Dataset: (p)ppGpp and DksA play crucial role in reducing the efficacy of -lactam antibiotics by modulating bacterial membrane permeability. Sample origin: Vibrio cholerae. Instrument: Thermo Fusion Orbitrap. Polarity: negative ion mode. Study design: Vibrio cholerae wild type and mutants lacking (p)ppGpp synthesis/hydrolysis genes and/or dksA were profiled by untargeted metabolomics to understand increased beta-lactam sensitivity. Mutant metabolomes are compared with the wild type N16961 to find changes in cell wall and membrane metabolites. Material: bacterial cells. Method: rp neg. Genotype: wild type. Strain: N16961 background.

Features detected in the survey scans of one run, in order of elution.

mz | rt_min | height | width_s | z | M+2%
218.0295 | 1.17 | 1.2e4 | 7 | - | -
444.0234 | 1.17 | 1.2e4 | 16 | - | -
406.0118 | 1.17 | 1.2e4 | 18 | - | -
447.9811 | 1.17 | 1.1e4 | 16 | - | -
493.9867 | 1.17 | 1.1e4 | 11 | - | -
486.9842 | 1.17 | 8.0e3 | 14 | - | -
466.0149 | 1.17 | 7.9e3 | 16 | - | -
462.0250 | 1.17 | 7.8e3 | 16 | - | -
215.1150 | 1.17 | 6.1e3 | 9 | - | -
466.0055 | 1.17 | 6.1e3 | 14 | - | -
580.9480 | 1.17 | 5.6e3 | 14 | - | -
217.0354 | 1.17 | 4.3e3 | 12 | - | -
435.9521 | 1.17 | 3.8e3 | 11 | - | -
415.0401 | 1.17 | 3.5e3 | 11 | - | -
129.9756 | 1.20 | 3.4e4 | 16 | - | -
709.1143 | 1.20 | 2.8e4 | 7 | - | -
384.0328 | 1.20 | 2.8e4 | 7 | - | -
161.0454 | 1.20 | 2.7e4 | 11 | - | -
247.0937 | 1.20 | 2.3e4 | 7 | - | -
257.0435 | 1.20 | 2.1e4 | 7 | - | -
113.0242 | 1.20 | 1.6e4 | 455 | - | -
430.0383 | 1.20 | 1.1e4 | 9 | - | -
363.0480 | 1.20 | 1.1e4 | 11 | - | -
506.9731 | 1.20 | 1.1e4 | 7 | - | -
149.0454 | 1.20 | 1.1e4 | 7 | - | -
430.0173 | 1.20 | 8.2e3 | 16 | - | -
113.0606 | 1.20 | 4.5e3 | 19 | - | -
344.3497 | 1.20 | 4.1e3 | 9 | - | -
340.9932 | 1.20 | 3.6e3 | 18 | - | -
91.0142 | 1.23 | 1.7e4 | 27 | - | -
221.9469 | 1.23 | 1.6e4 | 48 | - | -
189.0404 | 1.23 | 1.1e4 | 18 | - | -
94.9948 | 1.23 | 3.2e3 | 21 | - | -
213.8893 | 1.26 | 3.4e4 | 9 | - | -
215.8863 | 1.26 | 2.5e4 | 9 | - | -
201.0381 | 1.26 | 2.4e4 | 7 | - | -
146.9829 | 1.26 | 2.2e4 | 9 | - | -
218.9823 | 1.26 | 1.8e4 | 9 | - | -
229.9525 | 1.26 | 1.5e4 | 9 | - | -
223.9181 | 1.26 | 1.3e4 | 9 | - | -
301.9345 | 1.26 | 1.2e4 | 9 | - | -
99.9256 | 1.26 | 1.2e4 | 69 | - | -
328.0587 | 1.26 | 8.7e3 | 14 | - | -
286.9700 | 1.26 | 7.0e3 | 7 | - | -
225.9152 | 1.26 | 5.1e3 | 7 | - | -
100.0038 | 1.26 | 4.7e3 | 21 | - | -
501.9123 | 1.26 | 4.0e3 | 19 | - | -
350.8745 | 1.26 | 3.9e3 | 7 | - | -
188.9492 | 1.29 | 2.6e4 | 9 | - | -
482.0309 | 1.29 | 2.6e4 | 16 | 1 | -
204.9934 | 1.29 | 2.0e4 | 9 | - | -
458.0696 | 1.29 | 1.9e4 | 9 | - | -
283.9294 | 1.29 | 1.4e4 | 9 | - | -
103.9200 | 1.29 | 1.2e4 | 195 | - | -
190.9496 | 1.29 | 1.2e4 | 9 | - | -
171.9468 | 1.29 | 1.1e4 | 7 | - | -
224.9993 | 1.29 | 9.7e3 | 7 | - | -
189.9570 | 1.29 | 9.0e3 | 9 | - | -
488.9997 | 1.29 | 8.7e3 | 7 | - | -
148.9799 | 1.29 | 8.0e3 | 7 | - | -
176.9981 | 1.29 | 7.9e3 | 32 | - | -
472.0021 | 1.29 | 6.9e3 | 14 | - | -
114.0195 | 1.29 | 6.6e3 | 21 | - | -
250.9371 | 1.29 | 6.5e3 | 7 | - | -
191.9298 | 1.29 | 5.0e3 | 16 | - | -
434.0303 | 1.29 | 4.6e3 | 12 | - | -
410.0275 | 1.29 | 4.3e3 | 34 | - | -
114.9339 | 1.32 | 1.9e4 | 184 | - | -
325.0891 | 1.32 | 1.8e4 | 12 | - | -
90.9952 | 1.32 | 1.1e4 | 39 | - | -
194.9885 | 1.32 | 6.2e3 | 50 | - | -
513.9676 | 1.32 | 5.9e3 | 14 | - | -
540.9610 | 1.32 | 5.8e3 | 16 | - | -
499.0210 | 1.32 | 5.4e3 | 16 | - | -
152.9253 | 1.32 | 3.5e3 | 41 | - | -
123.0198 | 1.32 | 2.9e3 | 18 | - | -
148.0436 | 1.35 | 1.5e4 | 11 | - | -
118.0508 | 1.35 | 1.2e4 | 18 | - | -
216.0312 | 1.35 | 1.1e4 | 7 | - | -
292.9664 | 1.35 | 9.0e3 | 7 | - | -
71.0136 | 1.35 | 9.0e3 | 14 | - | -
94.9249 | 1.35 | 3.1e3 | 18 | - | -
308.0990 | 1.38 | 1.3e4 | 14 | - | -
363.0350 | 1.38 | 1.0e4 | 11 | - | -
308.9585 | 1.38 | 6.2e3 | 7 | - | -
196.8849 | 1.38 | 4.5e3 | 133 | - | -
196.9218 | 1.38 | 3.5e3 | 37 | - | -
312.9529 | 1.41 | 2.8e4 | 9 | - | -
342.8777 | 1.41 | 2.6e4 | 9 | - | -
284.8635 | 1.41 | 2.5e4 | 7 | - | -
137.0355 | 1.41 | 2.4e4 | 18 | - | -
282.8664 | 1.41 | 2.3e4 | 7 | - | -
344.8745 | 1.41 | 1.8e4 | 9 | - | -
267.9553 | 1.41 | 1.7e4 | 7 | - | -
179.9833 | 1.41 | 1.7e4 | 11 | - | -
251.9828 | 1.41 | 1.5e4 | 9 | - | -
267.0390 | 1.41 | 1.5e4 | 7 | - | -
292.8953 | 1.41 | 1.4e4 | 9 | - | -
284.9579 | 1.41 | 1.4e4 | 7 | - | -
257.9997 | 1.41 | 1.3e4 | 9 | - | -
